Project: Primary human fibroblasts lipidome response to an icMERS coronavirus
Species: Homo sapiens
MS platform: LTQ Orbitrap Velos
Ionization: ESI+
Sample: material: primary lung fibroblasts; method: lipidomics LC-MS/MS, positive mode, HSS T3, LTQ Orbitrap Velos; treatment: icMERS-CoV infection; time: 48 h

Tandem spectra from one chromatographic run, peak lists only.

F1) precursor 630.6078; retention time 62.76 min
strong (>30%): 611.7383 612.7327
medium (5-30%): 262.2747 263.2806 264.2728 265.3044 556.7815 600.7368
weak (<5%): 574.7234 599.8052

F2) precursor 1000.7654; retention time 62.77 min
strong (>30%): 184.0733
medium (5-30%): 90.9467 268.7648 273.9725 274.1250 482.6796 768.4271 768.4797 902.1823 952.5817

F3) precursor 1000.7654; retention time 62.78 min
strong (>30%): 658.7537 982.9240
medium (5-30%): 676.8276 821.0541 838.8922 983.7531
weak (<5%): 504.4326 940.8217 965.4371

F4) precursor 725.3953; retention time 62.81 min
strong (>30%): 351.3481 708.2706
medium (5-30%): 333.3314 339.9969 601.6363
weak (<5%): 666.5769 706.7402

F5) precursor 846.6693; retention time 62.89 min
strong (>30%): 184.0733 846.6790
weak (<5%): 124.9997 787.5509

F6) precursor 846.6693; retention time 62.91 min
strong (>30%): 661.7297 787.6642
medium (5-30%): 184.0085 788.7068
weak (<5%): 705.6750 786.6840 803.6196

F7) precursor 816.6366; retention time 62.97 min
strong (>30%): 184.0026
medium (5-30%): 184.9847 185.9872 631.6945 757.5906
weak (<5%): 773.7532 798.8242

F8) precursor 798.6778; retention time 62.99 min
strong (>30%): 184.0245 657.7292
medium (5-30%): 185.0233 738.6979 739.6399 780.8116
weak (<5%): 618.7988 754.7521 755.7493

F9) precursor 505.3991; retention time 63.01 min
strong (>30%): 447.5010 487.5365
medium (5-30%): 137.0335 151.1554 445.4062 446.4929 455.6805 469.4579 488.5737 496.5357

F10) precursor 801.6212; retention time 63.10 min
strong (>30%): 660.7129
medium (5-30%): 183.9916 659.7595
weak (<5%): 184.9957

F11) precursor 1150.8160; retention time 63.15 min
strong (>30%): 547.4978 557.6095 589.6017 616.7775 815.6818 941.7671 1027.6564 1077.0225 1115.0520 1132.9684

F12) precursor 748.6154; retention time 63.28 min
strong (>30%): 184.0316
medium (5-30%): 185.0337 186.0622 364.3552 607.7177
weak (<5%): 624.7236

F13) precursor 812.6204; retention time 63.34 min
strong (>30%): 184.0399 752.7115 753.6631
medium (5-30%): 628.6962 629.7013 751.8515
weak (<5%): 627.7018

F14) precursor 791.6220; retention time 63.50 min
strong (>30%): 184.0734 185.0769
medium (5-30%): 124.9997 186.0777
weak (<5%): 294.3157

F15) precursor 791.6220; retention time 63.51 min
strong (>30%): 184.0442 185.0346
medium (5-30%): 186.0401 606.7270

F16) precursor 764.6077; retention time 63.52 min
strong (>30%): 184.0734
medium (5-30%): 185.0769 186.0777 294.3153
weak (<5%): 124.9997

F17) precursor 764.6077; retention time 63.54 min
strong (>30%): 183.9843 184.9785
medium (5-30%): 186.0331 294.3051 640.7250
weak (<5%): 579.6078 623.6575 639.6707

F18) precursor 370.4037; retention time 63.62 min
strong (>30%): 353.4181
medium (5-30%): 106.0922 310.3369 354.1969
weak (<5%): 204.0927 273.3344 283.3294 287.2224 288.3181 311.3088

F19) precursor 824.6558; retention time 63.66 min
strong (>30%): 183.9854 683.6955 765.5868
medium (5-30%): 184.9771
weak (<5%): 641.6205

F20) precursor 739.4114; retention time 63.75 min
strong (>30%): 347.3818 365.3745 722.3102
medium (5-30%): 340.0176 370.4245
weak (<5%): 608.9338 615.7328 679.5859 720.9182

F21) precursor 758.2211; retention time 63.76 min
strong (>30%): 149.0450 184.0735 221.0845 281.0513 299.0620 341.0178 355.0703 359.0287 415.0370
medium (5-30%): 225.0432

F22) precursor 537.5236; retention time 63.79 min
strong (>30%): 225.2152 263.2934 281.2936 297.3086
medium (5-30%): 127.0331 141.0947 155.1207 169.1689 519.5904 520.2936

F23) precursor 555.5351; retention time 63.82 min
strong (>30%): 201.0777 537.6149
medium (5-30%): 173.0568 202.1312 313.2993 538.6725
weak (<5%): 144.9921 285.3036 499.5750 539.4685

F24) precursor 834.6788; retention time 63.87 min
strong (>30%): 834.6804
medium (5-30%): 652.6013
weak (<5%): 146.9819 184.0736 776.5944

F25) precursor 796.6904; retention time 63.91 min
strong (>30%): 184.0737 264.2689 265.2720
medium (5-30%): 252.2692 253.2726 266.2748 282.2796 283.2827
weak (<5%): 617.6434

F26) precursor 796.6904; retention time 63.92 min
strong (>30%): 264.3266 265.2744 615.0778 615.7911 633.7341
medium (5-30%): 184.0857 616.6830 617.7163 632.7719 634.7169

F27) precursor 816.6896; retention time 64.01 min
strong (>30%): 184.0734
medium (5-30%): 185.0768 186.0776
weak (<5%): 124.9998

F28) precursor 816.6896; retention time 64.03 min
strong (>30%): 183.9988 184.9775
medium (5-30%): 186.0002 757.5715 798.7493
weak (<5%): 631.6440 675.6830

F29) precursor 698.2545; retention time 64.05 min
strong (>30%): 149.0449 221.0845 225.0432 239.0952 281.0513 295.1032 299.0619
medium (5-30%): 207.0326 355.0702 369.1220

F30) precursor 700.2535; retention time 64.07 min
strong (>30%): 149.0448 221.0844 223.0809 225.0430 239.0950 281.0511
medium (5-30%): 222.0849 227.0390 295.1031 299.0617

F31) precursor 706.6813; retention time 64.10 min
strong (>30%): 184.0733
medium (5-30%): 453.2191 454.2223 580.3627
weak (<5%): 327.0778 579.3594

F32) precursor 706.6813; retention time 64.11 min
strong (>30%): 184.0373 579.4779 580.4853 630.7274 648.7554
medium (5-30%): 453.3628 565.6659 688.9885
weak (<5%): 454.2878 689.8335

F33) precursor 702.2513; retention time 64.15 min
strong (>30%): 149.0448 151.0415 221.0843 222.0848 223.0807 225.0429 226.0432 227.0392 239.0952 283.0481

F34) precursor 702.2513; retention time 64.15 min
strong (>30%): 221.0541 223.0261 297.0967 371.1452 685.1657
medium (5-30%): 222.0472 295.0959 296.1702 372.1563 373.1331

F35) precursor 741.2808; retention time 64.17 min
strong (>30%): 371.4349 681.5948 682.5724 723.7851
medium (5-30%): 467.4994 609.8268 683.7297 698.6161 722.8267 732.6226

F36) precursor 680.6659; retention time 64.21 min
strong (>30%): 383.4391 604.7401 622.7027 662.6403 663.5916
medium (5-30%): 381.3407 407.3766 409.4275 575.6201 645.8180

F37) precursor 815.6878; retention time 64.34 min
strong (>30%): 184.0060
medium (5-30%): 184.9894 186.0033 797.8157
weak (<5%): 653.7757

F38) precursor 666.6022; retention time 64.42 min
strong (>30%): 341.3484 365.3596 631.6832 649.6793
medium (5-30%): 291.3274 610.5831 648.7701
weak (<5%): 311.3856 339.3610 359.4238

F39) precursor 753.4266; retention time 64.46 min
strong (>30%): 361.3672 379.3620
medium (5-30%): 339.9921 628.6643 735.8777 736.4872
weak (<5%): 392.2867 697.5748

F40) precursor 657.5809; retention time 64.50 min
strong (>30%): 262.2530 263.2565 264.2685 265.2718
medium (5-30%): 252.2687 280.2633 282.2792 283.2823 313.2524 657.5734

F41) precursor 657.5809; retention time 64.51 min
strong (>30%): 639.7097
medium (5-30%): 262.2335 263.2215 264.2334 265.2416 313.2550 387.2989 389.3284 627.7275 638.7927

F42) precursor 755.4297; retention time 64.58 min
strong (>30%): 379.4072 381.4455 738.5152
medium (5-30%): 340.2250 341.1827 342.1288 736.4771 737.7932
weak (<5%): 378.1147

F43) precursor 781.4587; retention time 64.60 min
strong (>30%): 392.3213 393.3101 721.6179 722.5947 737.6805 738.6805
medium (5-30%): 389.3459 420.4105 640.6719 763.7681

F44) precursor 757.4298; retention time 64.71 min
strong (>30%): 697.5475 698.5681 739.7339
medium (5-30%): 184.0255 363.3993 380.4548 615.7385 713.7451 738.6342 740.4460

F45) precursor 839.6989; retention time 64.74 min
strong (>30%): 184.0083
medium (5-30%): 779.7834 780.7827 792.6998 821.8109
weak (<5%): 698.8364 762.7756

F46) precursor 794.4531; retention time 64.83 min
strong (>30%): 184.0733
medium (5-30%): 146.9817 264.2684 735.5291

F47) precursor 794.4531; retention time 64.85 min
strong (>30%): 735.6706
medium (5-30%): 184.0164 264.2736 614.7682 632.8002 653.7022 734.7927
weak (<5%): 434.4398 611.6728

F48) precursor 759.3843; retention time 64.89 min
strong (>30%): 184.0147 392.3328 393.3394
medium (5-30%): 364.2965 365.3044 367.3382 420.4506 421.3820 740.7733 741.7555

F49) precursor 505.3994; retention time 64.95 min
strong (>30%): 151.0631 351.4131 417.4879 445.3182 449.4919 459.5614 486.7522 488.4973 496.4875 497.3153

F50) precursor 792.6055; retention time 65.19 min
strong (>30%): 184.0735
medium (5-30%): 185.0770 186.0777
weak (<5%): 124.9997 187.0819

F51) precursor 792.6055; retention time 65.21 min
strong (>30%): 184.0045 607.7848
medium (5-30%): 185.0240 186.0550 606.7658 651.6758 733.6492 734.7133 773.8851 774.8896

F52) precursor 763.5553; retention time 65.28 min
strong (>30%): 184.0732
medium (5-30%): 124.9996 185.0767 186.0773

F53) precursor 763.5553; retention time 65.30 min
strong (>30%): 184.0330
medium (5-30%): 184.9923 186.0665 579.7529 623.6995 640.8078 705.7403 719.7628 746.8678

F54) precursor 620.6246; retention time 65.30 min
strong (>30%): 250.2532 251.2565 265.2719 620.6331
medium (5-30%): 252.2591 264.2687 266.2858 268.2636 269.2670 602.6227

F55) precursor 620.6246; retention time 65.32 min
strong (>30%): 602.6634
medium (5-30%): 250.2219 251.2325 252.2074 265.2355 266.2740 590.7696 603.6123
weak (<5%): 264.2380

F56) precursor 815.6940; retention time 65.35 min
strong (>30%): 184.0394
medium (5-30%): 185.0420 797.8479
weak (<5%): 186.0379

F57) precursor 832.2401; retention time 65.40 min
strong (>30%): 149.0448 221.0844 225.0430 239.0950 281.0512 285.0096 299.0617 341.0176 355.0699 359.0284

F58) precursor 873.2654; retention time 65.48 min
strong (>30%): 183.9675 813.7246 814.7114
medium (5-30%): 492.5247 599.5824 687.7525 688.8219 812.8548 855.1151 855.9705

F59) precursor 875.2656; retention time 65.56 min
strong (>30%): 637.4823 733.7320 734.7677 815.7231 816.6721 831.7173 832.6780
medium (5-30%): 183.9469 690.8207 857.0928

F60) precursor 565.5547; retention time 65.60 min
strong (>30%): 253.2535 291.3259 297.2664 309.2947
medium (5-30%): 141.1221 155.1038 169.0843 183.1713 197.1732 239.2131
